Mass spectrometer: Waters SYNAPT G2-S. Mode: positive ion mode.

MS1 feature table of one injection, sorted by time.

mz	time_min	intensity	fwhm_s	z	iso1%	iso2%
745.263	10.45	3.8e2	18	-	-	-
155.069	10.45	2.1e2	20	-	-	-
308.184	10.45	1.9e2	22	-	-	-
227.109	10.47	4.1e2	40	-	-	-
343.294	10.47	2.3e2	12	-	-	-
111.091	10.48	2.6e2	21	-	-	-
815.329	10.48	2.6e2	33	-	-	-
378.856	10.48	2.4e2	38	-	-	-
429.086	10.48	2.2e2	23	-	-	-
402.121	10.48	2.0e2	33	-	-	-
149.025	10.48	2.0e2	14	-	-	-
638.298	10.51	5.0e2	14	-	-	-
724.334	10.51	4.7e2	9	-	-	-
381.145	10.51	3.3e2	13	-	-	-
557.212	10.51	2.4e2	11	-	-	-
439.167	10.51	2.4e2	14	-	-	-
250.036	10.51	2.4e2	45	-	-	-
138.054	10.53	4.4e2	11	-	-	-
389.392	10.53	2.4e2	9	-	-	-
363.163	10.53	2.3e2	18	-	-	-
689.203	10.55	4.2e2	4	-	-	-
449.198	10.55	2.8e2	21	-	-	-
212.092	10.55	2.5e2	15	-	-	-
811.373	10.55	1.8e2	42	-	-	-
816.329	10.55	1.7e2	14	-	-	-
130.086	10.56	2.7e2	29	-	-	-
139.123	10.56	1.8e2	9	-	-	-
310.167	10.56	1.8e2	30	-	-	-
144.101	10.58	2.3e2	7	-	-	-
279.133	10.58	1.8e2	10	-	-	-
168.067	10.60	2.2e2	6	-	-	-
198.075	10.60	2.0e2	15	-	-	-
366.405	10.60	1.8e2	16	-	-	-
574.195	10.60	1.7e2	12	-	-	-
708.339	10.60	1.7e2	10	-	-	-
385.143	10.62	4.2e2	22	-	-	-
212.089	10.62	3.3e2	22	-	-	-
242.283	10.62	2.3e2	14	-	-	-
335.339	10.62	2.2e2	39	-	-	-
209.129	10.62	2.0e2	11	-	-	-
149.021	10.62	2.0e2	7	-	-	-
196.877	10.62	1.9e2	45	-	-	-
659.225	10.63	3.7e2	25	-	-	-
341.015	10.63	2.2e2	50	-	-	-
380.853	10.63	1.8e2	14	-	-	-
206.040	10.63	1.8e2	8	-	-	-
729.293	10.65	3.0e2	16	-	-	-
269.302	10.65	2.6e2	9	-	-	-
536.262	10.65	2.3e2	8	-	-	-
799.247	10.65	2.1e2	11	-	-	-
215.015	10.65	1.9e2	22	-	-	-
665.575	10.65	1.8e2	8	-	-	-
189.159	10.67	2.9e2	16	-	-	-
612.189	10.67	2.6e2	9	-	-	-
277.126	10.67	2.6e2	11	-	-	-
643.256	10.67	2.6e2	13	-	-	-
210.111	10.67	2.5e2	64	-	-	-
516.535	10.67	1.9e2	14	-	-	-
345.151	10.67	1.9e2	29	-	-	-
402.408	10.68	3.5e2	6	-	-	-
236.927	10.68	3.1e2	11	-	-	-
746.266	10.68	1.7e2	9	-	-	-
423.196	10.70	4.8e2	20	-	-	-
152.055	10.70	3.9e2	19	-	-	-
255.133	10.70	2.6e2	10	-	-	-
832.304	10.70	2.3e2	10	-	-	-
800.240	10.70	2.0e2	19	-	-	-
268.262	10.72	2.3e2	25	-	-	-
836.218	10.72	2.2e2	18	-	-	-
258.278	10.74	3.4e2	64	-	-	-
724.336	10.74	2.9e2	9	-	-	-
294.171	10.74	2.7e2	27	-	-	-
415.034	10.74	1.9e2	15	-	-	-
226.142	10.74	1.8e2	41	-	-	-
234.181	10.74	1.8e2	8	-	-	-
557.220	10.75	2.9e2	13	-	-	-
275.105	10.75	2.3e2	8	-	-	-
286.307	10.75	1.8e2	18	-	-	-
228.088	10.78	1.9e2	27	-	-	-
638.301	10.80	3.8e2	18	1	54	-
810.361	10.80	3.3e2	7	-	-	-
401.214	10.80	2.3e2	69	-	-	-
165.113	10.80	1.8e2	19	-	-	-
745.270	10.82	2.1e2	10	-	-	-
259.117	10.82	1.9e2	21	-	-	-
348.327	10.83	1.8e2	4	-	-	-
763.204	10.85	2.1e2	6	-	-	-
169.132	10.88	3.8e2	7	-	-	-
402.405	10.88	2.1e2	15	-	-	-
280.094	10.90	2.2e2	46	-	-	-
309.164	10.92	2.1e2	39	-	-	-
724.345	10.92	2.0e2	9	-	-	-
540.447	10.94	1.7e2	23	-	-	-
279.130	10.95	1.7e2	13	-	-	-
111.091	10.97	3.2e2	9	-	-	-
180.102	10.97	1.7e2	6	-	-	-
189.158	10.99	2.3e2	11	-	-	-
252.109	11.00	4.6e2	13	-	-	-
762.228	11.00	2.4e2	8	1	72	-
415.036	11.00	1.8e2	9	-	-	-
712.374	11.02	3.6e2	5	-	-	-
613.181	11.02	2.4e2	11	-	-	-
324.925	11.05	2.6e2	10	-	-	-
259.116	11.05	2.4e2	13	-	-	-
794.371	11.05	2.2e2	20	-	-	-
139.122	11.05	1.8e2	21	-	-	-
227.110	11.07	4.0e2	61	-	-	-
810.382	11.07	3.1e2	17	-	-	-
376.356	11.07	2.6e2	7	-	-	-
402.410	11.07	2.4e2	7	-	-	-
356.068	11.07	1.7e2	24	-	-	-
275.102	11.08	4.4e2	13	-	-	-
182.080	11.08	4.4e2	15	-	-	-
474.464	11.08	2.3e2	8	-	-	-
129.102	11.08	2.3e2	51	-	-	-
832.301	11.08	2.1e2	8	-	-	-
284.132	11.08	2.0e2	17	-	-	-
317.081	11.08	1.8e2	11	-	-	-
835.244	11.10	4.6e2	16	-	-	-
186.020	11.10	3.4e2	21	-	-	-
359.122	11.10	3.2e2	11	-	-	-
535.234	11.10	2.6e2	8	-	-	-
137.064	11.10	2.6e2	8	-	-	-
343.294	11.10	2.5e2	11	-	-	-
144.101	11.10	2.4e2	20	-	-	-
378.855	11.10	2.4e2	22	-	-	-
516.537	11.10	2.1e2	23	-	-	-
528.511	11.10	1.7e2	41	-	-	-
411.102	11.10	1.7e2	11	-	-	-
423.192	11.12	3.8e2	10	-	-	-
348.325	11.12	3.4e2	7	-	-	-
644.252	11.12	1.7e2	38	-	-	-
638.297	11.14	5.2e2	11	-	-	-
729.289	11.14	4.3e2	8	-	-	-
534.249	11.14	2.6e2	27	-	-	-
831.292	11.14	2.6e2	15	-	-	-
170.080	11.14	2.0e2	31	-	-	-
764.215	11.14	1.8e2	12	-	-	-
688.194	11.15	4.8e2	7	-	-	-
313.142	11.15	4.1e2	9	-	-	-
170.092	11.15	2.0e2	17	-	-	-
472.449	11.15	2.0e2	18	-	-	-
209.127	11.15	1.9e2	18	-	-	-
168.047	11.17	4.6e2	25	-	-	-
815.326	11.17	3.1e2	13	1	60	-
724.326	11.17	3.0e2	12	-	-	-
253.153	11.17	2.9e2	28	-	-	-
422.470	11.17	2.5e2	11	-	-	-
593.288	11.17	2.5e2	15	-	-	-
679.324	11.17	2.5e2	19	-	-	-
250.036	11.17	2.4e2	30	-	-	-
242.102	11.17	2.3e2	25	-	-	-
152.033	11.17	2.0e2	25	-	-	-
530.523	11.17	1.9e2	38	-	-	-
536.159	11.19	3.3e2	12	-	-	-
402.406	11.19	2.8e2	20	-	-	-
622.301	11.19	2.4e2	17	-	-	-
730.293	11.19	1.8e2	31	-	-	-
799.237	11.20	2.8e2	15	-	-	-
186.057	11.20	1.7e2	13	-	-	-
206.044	11.22	3.8e2	20	-	-	-
121.039	11.22	3.0e2	10	-	-	-
295.127	11.22	2.3e2	21	-	-	-
181.132	11.22	1.8e2	9	-	-	-
228.100	11.24	2.8e2	12	-	-	-
268.262	11.24	2.7e2	30	-	-	-
300.151	11.24	2.0e2	10	-	-	-
184.060	11.24	1.9e2	7	-	-	-
402.120	11.26	2.6e2	10	-	-	-
449.196	11.26	2.5e2	34	-	-	-
507.253	11.26	2.2e2	25	-	-	-
294.170	11.26	2.0e2	22	-	-	-
423.195	11.27	4.7e2	31	-	-	-
375.096	11.27	4.3e2	12	-	-	-
253.116	11.27	2.3e2	17	-	-	-
277.124	11.27	1.8e2	18	-	-	-
557.209	11.29	4.0e2	8	-	-	-
439.168	11.29	2.7e2	24	-	-	-
154.085	11.29	2.6e2	21	-	-	-
281.047	11.29	2.1e2	10	-	-	-
180.102	11.29	1.8e2	21	-	-	-
459.190	11.32	2.8e2	23	-	-	-
268.101	11.32	2.3e2	13	-	-	-
381.144	11.32	2.3e2	29	-	-	-
181.169	11.32	2.0e2	21	-	-	-
241.271	11.34	4.5e2	56	-	-	-
194.116	11.34	4.3e2	52	-	-	-
308.183	11.34	2.0e2	48	-	-	-
403.117	11.34	1.9e2	9	-	-	-
226.143	11.34	1.8e2	12	-	-	-
255.133	11.35	3.7e2	15	-	-	-
725.339	11.35	2.6e2	22	-	-	-
706.322	11.35	2.3e2	24	-	-	-
488.158	11.37	2.9e2	34	-	-	-
610.193	11.37	2.3e2	11	-	-	-
764.635	11.37	2.2e2	40	-	-	-
689.191	11.37	2.2e2	19	-	-	-
779.142	11.37	1.9e2	9	-	-	-
460.475	11.37	1.7e2	19	-	-	-
815.325	11.39	4.2e2	6	-	-	-
316.086	11.39	3.3e2	31	-	-	-
335.341	11.39	2.1e2	17	-	-	-
300.116	11.39	1.8e2	12	-	-	-
512.412	11.39	1.8e2	23	-	-	-
402.124	11.40	2.4e2	16	-	-	-
346.131	11.40	2.4e2	15	-	-	-
155.069	11.40	2.3e2	35	-	-	-
300.149	11.40	2.1e2	14	-	-	-
284.129	11.42	1.9e2	12	-	-	-
123.056	11.42	1.9e2	11	-	-	-
149.024	11.44	3.0e2	49	-	-	-
530.527	11.44	2.9e2	17	-	-	-
187.125	11.44	2.6e2	31	-	-	-
285.333	11.46	4.5e2	14	-	-	-
611.189	11.46	3.2e2	24	-	-	-
528.512	11.46	2.1e2	31	-	-	-
180.104	11.46	1.9e2	6	-	-	-
643.259	11.47	4.7e2	13	-	-	-
837.232	11.47	2.5e2	24	-	-	-
309.167	11.47	2.0e2	7	-	-	-
186.022	11.47	1.8e2	22	-	-	-
430.158	11.47	1.7e2	10	-	-	-
317.079	11.49	2.4e2	20	-	-	-
418.240	11.49	1.9e2	25	-	-	-
500.478	11.49	1.8e2	29	-	-	-
280.096	11.49	1.7e2	9	-	-	-
230.247	11.51	4.7e2	16	-	-	-
725.329	11.51	2.2e2	11	-	-	-
217.103	11.51	1.8e2	39	-	-	-
112.050	11.52	3.5e2	32	-	-	-
316.083	11.52	3.2e2	21	-	-	-
168.067	11.52	2.2e2	16	-	-	-
488.505	11.52	1.9e2	23	-	-	-
392.242	11.52	1.9e2	20	-	-	-
836.226	11.54	4.3e2	14	-	-	-
253.153	11.54	3.5e2	25	-	-	-
196.877	11.54	2.9e2	8	-	-	-
199.179	11.54	2.6e2	38	-	-	-
376.356	11.54	2.5e2	52	-	-	-
449.199	11.54	2.3e2	23	-	-	-
792.360	11.54	1.7e2	29	-	-	-
729.295	11.56	3.9e2	9	-	-	-
150.112	11.56	3.6e2	39	-	-	-
763.224	11.56	3.1e2	8	-	-	-
170.092	11.56	3.0e2	11	-	-	-
237.152	11.56	2.8e2	28	-	-	-
310.130	11.56	2.7e2	35	-	-	-
136.931	11.56	2.5e2	44	-	-	-
488.317	11.56	1.9e2	27	-	-	-
170.128	11.59	3.3e2	9	-	-	-
386.147	11.59	2.6e2	13	-	-	-
146.080	11.59	2.5e2	13	-	-	-
335.342	11.59	2.2e2	9	-	-	-
212.850	11.59	1.9e2	13	-	-	-
195.122	11.59	1.7e2	9	-	-	-
536.264	11.60	4.5e2	58	-	-	-
170.080	11.60	2.3e2	38	-	-	-
180.903	11.60	1.9e2	26	-	-	-
610.190	11.62	4.7e2	6	-	-	-
799.245	11.62	2.2e2	8	-	-	-
152.070	11.62	1.9e2	7	-	-	-
186.057	11.62	1.9e2	14	-	-	-
255.105	11.62	1.7e2	7	-	-	-
363.373	11.64	3.1e2	8	-	-	-
432.176	11.64	2.4e2	47	-	-	-
317.082	11.64	2.0e2	25	-	-	-
324.926	11.64	1.8e2	30	-	-	-
326.376	11.66	4.1e2	16	-	-	-
255.134	11.66	4.1e2	12	-	-	-
459.195	11.66	3.1e2	12	-	-	-
574.193	11.66	2.7e2	46	-	-	-
355.070	11.66	2.2e2	10	-	-	-
555.179	11.66	1.8e2	26	-	-	-
210.114	11.67	3.0e2	26	-	-	-
402.119	11.67	2.8e2	6	-	-	-
173.079	11.67	2.7e2	33	-	-	-
343.291	11.67	2.5e2	10	-	-	-
234.181	11.67	1.8e2	22	-	-	-
228.086	11.69	4.3e2	15	-	-	-
130.085	11.69	3.0e2	13	-	-	-
639.301	11.69	2.6e2	22	-	-	-
460.475	11.69	2.0e2	34	-	-	-
295.129	11.69	2.0e2	21	-	-	-
124.086	11.71	5.0e2	25	-	-	-
268.264	11.71	3.5e2	19	-	-	-
111.091	11.71	2.9e2	24	-	-	-
665.576	11.71	2.6e2	31	-	-	-
236.927	11.71	2.5e2	16	-	-	-
613.175	11.71	2.3e2	19	-	-	-
558.219	11.71	2.0e2	24	-	-	-
198.075	11.71	2.0e2	15	-	-	-
176.960	11.71	1.8e2	36	-	-	-
724.335	11.72	4.2e2	12	-	-	-
135.028	11.72	3.0e2	14	-	-	-
345.152	11.72	2.2e2	15	-	-	-
430.157	11.72	1.9e2	8	-	-	-
403.121	11.72	1.9e2	14	-	-	-
512.412	11.72	1.9e2	13	-	-	-
402.122	11.74	3.4e2	7	-	-	-
228.089	11.74	3.4e2	45	-	-	-
411.100	11.74	3.1e2	9	-	-	-
277.127	11.74	1.8e2	20	-	-	-
327.199	11.74	1.7e2	11	-	-	-
226.178	11.76	4.4e2	18	-	-	-
230.247	11.76	4.0e2	37	-	-	-
611.191	11.76	2.9e2	8	-	-	-
280.096	11.76	2.9e2	6	-	-	-
265.116	11.76	2.5e2	11	-	-	-
708.337	11.76	2.4e2	35	-	-	-
137.064	11.76	2.3e2	43	-	-	-
354.283	11.76	1.9e2	16	-	-	-
623.309	11.76	1.7e2	11	-	-	-
831.297	11.78	4.5e2	16	1	72	-
255.131	11.78	4.0e2	22	-	-	-
168.067	11.78	2.7e2	18	-	-	-
537.160	11.78	2.1e2	5	-	-	-
316.087	11.79	4.0e2	10	-	-	-
450.228	11.79	3.2e2	3	-	-	-
622.309	11.79	2.2e2	13	-	-	-
341.016	11.79	2.2e2	57	-	-	-
794.378	11.79	2.1e2	8	-	-	-
488.317	11.79	1.7e2	8	-	-	-
194.153	11.81	5.3e2	14	-	-	-
402.404	11.81	2.1e2	19	-	-	-
212.091	11.83	3.9e2	17	-	-	-
256.117	11.83	3.2e2	26	-	-	-
811.374	11.83	2.9e2	10	-	-	-
381.143	11.83	2.7e2	13	-	-	-
401.214	11.83	2.6e2	29	-	-	-
139.123	11.83	1.9e2	10	-	-	-
241.234	11.83	1.8e2	16	-	-	-
729.294	11.86	3.6e2	8	-	-	-
402.095	11.86	2.5e2	34	-	-	-
138.054	11.87	5.0e2	17	-	-	-
552.260	11.89	2.6e2	60	-	-	-
622.301	11.89	2.5e2	9	-	-	-
644.254	11.89	2.4e2	21	-	-	-
268.260	11.89	2.2e2	12	-	-	-
837.234	11.91	2.6e2	27	-	-	-
310.198	11.91	1.8e2	4	-	-	-
516.537	11.92	2.2e2	10	-	-	-
176.963	11.92	2.2e2	6	-	-	-
535.239	11.92	2.0e2	12	-	-	-
557.212	11.94	5.1e2	15	-	-	-
212.238	11.94	4.7e2	10	-	-	-
337.141	11.94	2.5e2	18	-	-	-
242.102	11.94	2.4e2	32	-	-	-
725.338	11.94	2.0e2	16	-	-	-
799.250	11.96	2.1e2	9	-	-	-
459.189	11.96	1.8e2	13	-	-	-
831.291	11.98	3.3e2	9	-	-	-
253.154	11.98	2.8e2	31	-	-	-
665.576	11.98	2.4e2	15	-	-	-
230.141	11.98	2.1e2	9	-	-	-
745.263	11.99	5.3e2	23	-	-	-
285.333	11.99	4.3e2	14	-	-	-
275.105	11.99	3.4e2	7	-	-	-
622.307	11.99	3.1e2	5	-	-	-
534.250	11.99	3.1e2	15	-	-	-
346.309	11.99	2.6e2	31	-	-	-
799.240	11.99	1.7e2	6	-	-	-
729.287	12.01	4.7e2	4	-	-	-
450.232	12.01	2.2e2	28	-	-	-
764.633	12.01	2.0e2	24	-	-	-
335.338	12.01	1.9e2	11	-	-	-
359.121	12.03	3.7e2	44	-	-	-
660.226	12.03	2.0e2	21	-	-	-
550.623	12.03	1.8e2	15	-	-	-
389.395	12.03	1.8e2	8	-	-	-
402.405	12.04	2.7e2	18	-	-	-
234.180	12.04	1.9e2	9	-	-	-
281.049	12.06	3.8e2	52	-	-	-
281.089	12.06	2.3e2	14	-	-	-
173.080	12.06	2.0e2	20	-	-	-
459.194	12.06	1.9e2	8	-	-	-
181.169	12.06	1.8e2	10	-	-	-
831.302	12.08	4.6e2	9	-	-	-
210.111	12.08	2.6e2	11	-	-	-
430.159	12.08	2.0e2	8	-	-	-
835.241	12.10	4.2e2	12	-	-	-
831.311	12.10	2.2e2	11	-	-	-
187.126	12.10	1.8e2	21	-	-	-
761.225	12.12	5.4e2	9	-	-	-
255.134	12.12	3.5e2	26	-	-	-
363.161	12.12	2.9e2	40	-	-	-
116.071	12.12	1.7e2	15	-	-	-
552.263	12.14	2.9e2	4	-	-	-
302.945	12.14	1.7e2	21	-	-	-
224.092	12.14	1.7e2	7	-	-	-
252.107	12.18	4.3e2	10	-	-	-
745.270	12.19	4.1e2	6	-	-	-
127.073	12.19	2.4e2	19	-	-	-
515.539	12.21	4.5e2	8	-	-	-
643.251	12.21	3.0e2	11	-	-	-
613.180	12.21	2.3e2	13	-	-	-
155.070	12.23	3.3e2	15	-	-	-
269.302	12.23	2.5e2	13	-	-	-
418.242	12.23	1.9e2	6	-	-	-
381.147	12.24	2.3e2	8	-	-	-
208.169	12.26	4.1e2	8	-	-	-
